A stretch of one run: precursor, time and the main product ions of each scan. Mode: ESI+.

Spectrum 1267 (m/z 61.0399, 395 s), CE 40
n	mz	Abund
1	50.4057	2
2	61.0399	100

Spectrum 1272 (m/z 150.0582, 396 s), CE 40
n	mz	Abund
1	56.0498	100
2	61.0109	29
3	88.0757	54
4	98.0237	73
5	104.0529	92
6	133.0318	64
7	150.0552	46

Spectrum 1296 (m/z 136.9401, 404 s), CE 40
n	mz	Abund
1	52.1119	79
2	63.0117	82
3	65.2319	84
4	67.0938	76
5	89.2101	81
6	127.7960	100

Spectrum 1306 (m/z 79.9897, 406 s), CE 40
n	mz	Abund
1	52.1157	100
2	58.2911	93
3	61.4388	98

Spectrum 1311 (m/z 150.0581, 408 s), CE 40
n	mz	Abund
1	56.0498	100
2	61.0107	63
3	88.0757	38
4	102.0551	45
5	104.0529	83
6	132.1017	91
7	133.0320	83
8	150.0559	41

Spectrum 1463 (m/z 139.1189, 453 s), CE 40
n	mz	Abund
1	74.0867	11
2	92.1103	100

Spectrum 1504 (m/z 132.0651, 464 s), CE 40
n	mz	Abund
1	69.0701	6
2	86.0964	100

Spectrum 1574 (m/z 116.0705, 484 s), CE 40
n	mz	Abund
1	70.0652	100
2	116.0706	27

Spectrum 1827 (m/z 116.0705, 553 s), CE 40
n	mz	Abund
1	70.0652	100
2	116.0706	27

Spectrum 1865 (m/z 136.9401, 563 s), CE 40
n	mz	Abund
1	57.4398	82
2	60.0329	87
3	64.2915	83
4	71.5363	78
5	71.9441	83
6	84.1578	100
7	84.3457	81
8	107.0137	90

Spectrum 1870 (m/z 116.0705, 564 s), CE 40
n	mz	Abund
1	70.0652	100
2	116.0706	25

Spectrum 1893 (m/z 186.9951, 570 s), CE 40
n	mz	Abund
1	52.0596	3
2	54.9598	3
3	55.0179	3
4	55.9758	4
5	74.0288	4
6	104.9923	100

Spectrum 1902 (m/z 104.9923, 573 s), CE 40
n	mz	Abund
1	64.0157	82
2	70.2779	71
3	74.7987	70
4	79.9700	64
5	90.1066	100
6	103.4803	77

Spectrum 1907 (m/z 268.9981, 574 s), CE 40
n	mz	Abund
1	104.9924	100

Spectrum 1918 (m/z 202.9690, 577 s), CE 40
n	mz	Abund
1	64.5994	82
2	66.2498	83
3	67.6273	94
4	69.1776	75
5	96.9119	85
6	126.9522	90
7	194.2706	100

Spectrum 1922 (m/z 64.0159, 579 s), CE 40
n	mz	Abund
1	54.7861	100
2	60.1632	91

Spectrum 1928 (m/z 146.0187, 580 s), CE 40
n	mz	Abund
1	65.9142	7
2	85.8686	7
3	85.9286	7
4	104.9924	100

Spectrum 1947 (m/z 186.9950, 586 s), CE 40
n	mz	Abund
1	54.6865	3
2	59.5342	4
3	70.2793	4
4	76.7245	4
5	80.1486	3
6	104.9923	100
7	105.1253	4
8	161.3174	5

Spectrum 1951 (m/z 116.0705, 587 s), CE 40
n	mz	Abund
1	70.0652	100
2	116.0707	27

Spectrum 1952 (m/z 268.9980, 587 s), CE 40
n	mz	Abund
1	104.9923	100

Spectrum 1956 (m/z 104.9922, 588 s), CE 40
n	mz	Abund
1	50.4814	93
2	52.6994	95
3	52.8914	94
4	54.8532	86
5	65.1805	96
6	81.5190	100

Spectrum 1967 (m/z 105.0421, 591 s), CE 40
n	mz	Abund
1	54.5274	74
2	62.3630	70
3	98.0729	81
4	98.2761	71
5	99.1095	79
6	100.3544	100

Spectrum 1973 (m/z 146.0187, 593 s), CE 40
n	mz	Abund
1	60.4614	8
2	63.2353	10
3	79.6661	10
4	83.2717	8
5	84.3138	10
6	87.8887	9
7	104.9924	100
8	132.7275	11

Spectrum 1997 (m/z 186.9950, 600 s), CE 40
n	mz	Abund
1	50.0069	4
2	57.0229	4
3	59.9181	5
4	104.9924	100
5	105.9975	5
6	122.0857	5
7	135.8278	6
8	144.1898	7
9	167.0050	6

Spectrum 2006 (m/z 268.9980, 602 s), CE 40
n	mz	Abund
1	104.9923	100
2	214.9107	1

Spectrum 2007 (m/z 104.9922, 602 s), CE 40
n	mz	Abund
1	74.2271	80
2	80.6217	100
3	94.5045	90

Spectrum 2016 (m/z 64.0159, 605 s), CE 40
n	mz	Abund
1	52.3322	100

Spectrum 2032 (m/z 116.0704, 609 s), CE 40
n	mz	Abund
1	70.0652	100
2	116.0706	27

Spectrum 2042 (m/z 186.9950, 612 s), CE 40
n	mz	Abund
1	51.9668	3
2	53.0473	4
3	104.9923	100
4	114.0658	4
5	153.0446	4

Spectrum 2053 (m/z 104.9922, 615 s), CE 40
n	mz	Abund
1	51.9582	81
2	60.2183	88
3	66.1337	92
4	79.2235	89
5	79.9263	90
6	81.2459	100
7	98.6300	98

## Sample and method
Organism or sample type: Mus musculus
Acquired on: Thermo Q Exactive Orbitrap
Sample: genotype: control (Arg1fl/fl); material: tumor interstitial fluid (pancreatic ductal adenocarcinoma); chromatography: HILIC; XBridge Amide (100 x 4.6mm,3.5um)
Data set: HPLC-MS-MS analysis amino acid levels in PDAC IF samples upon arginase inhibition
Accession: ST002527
